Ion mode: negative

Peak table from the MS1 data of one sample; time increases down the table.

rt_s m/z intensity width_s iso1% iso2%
828 381.221 5.9e0 14 - -
828 1391.030 4.1e0 7 - -
832 101.935 1.1e1 5 - -
832 178.886 5.1e0 11 - -
833 156.897 1.2e1 16 - -
833 312.178 3.0e0 9 - -
834 154.943 7.1e0 13 - -
835 158.895 1.3e1 10 - -
835 342.859 1.2e1 13 - -
835 137.007 1.1e1 16 - -
836 485.282 1.6e1 6 - -
836 137.011 1.2e1 9 - -
836 134.895 1.0e1 8 - -
839 637.159 1.4e1 13 - -
840 161.896 1.4e1 12 - -
841 160.892 2.1e1 8 - -
841 223.029 1.1e1 5 - -
841 518.970 7.1e0 11 - -
842 144.925 2.2e1 27 - -
842 189.889 3.0e0 8 - -
843 158.892 7.1e0 13 - -
844 714.186 1.6e1 8 - -
845 199.851 8.7e0 19 - -
847 146.925 7.7e0 12 - -
848 156.894 1.3e1 31 - -
849 158.892 7.1e0 13 - -
849 594.167 7.1e0 11 - -
850 156.898 1.6e1 12 - -
850 174.863 1.5e1 9 - -
851 164.898 1.1e1 9 - -
852 161.893 1.1e1 6 - -
852 102.933 9.1e0 15 - -
855 162.891 2.2e1 13 - -
858 160.890 1.7e1 6 - -
859 518.978 7.1e0 8 - -
859 140.897 6.1e0 9 - -
860 926.232 1.9e1 14 - -
861 123.899 5.6e0 8 - -
862 340.864 9.1e0 16 - -
863 353.196 8.7e0 8 - -
865 329.127 1.2e1 7 - -
865 101.932 8.2e0 11 - -
866 485.284 1.7e1 15 - -
866 114.937 1.4e1 15 - -
868 199.849 7.1e0 13 - -
872 353.205 1.2e1 6 - -
873 118.927 1.7e1 5 - -
874 714.176 1.8e1 6 - -
877 926.231 2.2e1 10 - -
878 123.908 6.0e0 9 - -
879 129.933 5.1e0 8 - -
881 144.919 2.0e1 9 - -
883 1002.264 8.1e0 11 - -
885 140.907 4.1e0 10 - -
887 518.963 8.1e0 7 - -
888 144.892 1.2e1 11 - -
889 174.863 1.2e1 6 - -
889 146.901 9.3e0 14 - -
889 169.877 7.1e0 8 - -
890 161.890 1.2e1 11 - -
890 102.933 8.2e0 22 - -
892 158.895 1.3e1 12 - -
893 125.929 1.5e1 28 - -
894 101.934 1.6e1 14 - -
895 134.891 1.3e1 8 - -
896 199.852 1.4e1 14 - -
898 637.173 1.8e1 9 - -
899 159.894 1.9e1 21 - -
899 164.893 1.2e1 17 - -
900 154.947 1.1e1 5 - -
900 827.196 9.1e0 6 - -
901 162.896 2.3e1 20 - -
901 593.153 1.5e1 6 - -
902 182.987 1.4e1 9 - -
903 134.896 1.5e1 32 - -
904 485.288 1.9e1 5 - -
904 174.870 1.2e1 7 - -
905 159.897 1.8e1 17 - -
905 790.218 1.3e1 6 - -
905 501.132 1.0e1 7 - -
906 160.894 2.1e1 22 - -
907 609.154 8.1e0 11 - -
908 164.896 1.6e1 9 - -
908 200.858 1.1e1 10 - -
908 140.903 8.8e0 7 - -
908 132.924 7.1e0 7 - -
909 853.224 8.1e0 11 - -
910 101.936 2.1e1 18 - -
913 159.894 2.2e1 18 - -
913 593.168 1.9e1 8 - -
913 113.927 1.9e1 21 - -
913 161.894 1.6e1 48 - -
914 174.867 1.3e1 10 - -
915 353.208 1.5e1 13 - -
915 741.168 1.3e1 5 - -
917 216.854 1.6e1 8 - -
917 143.897 6.1e0 6 - -
918 172.960 9.1e0 12 - -
919 200.860 1.4e1 7 - -
919 293.179 1.4e1 12 - -
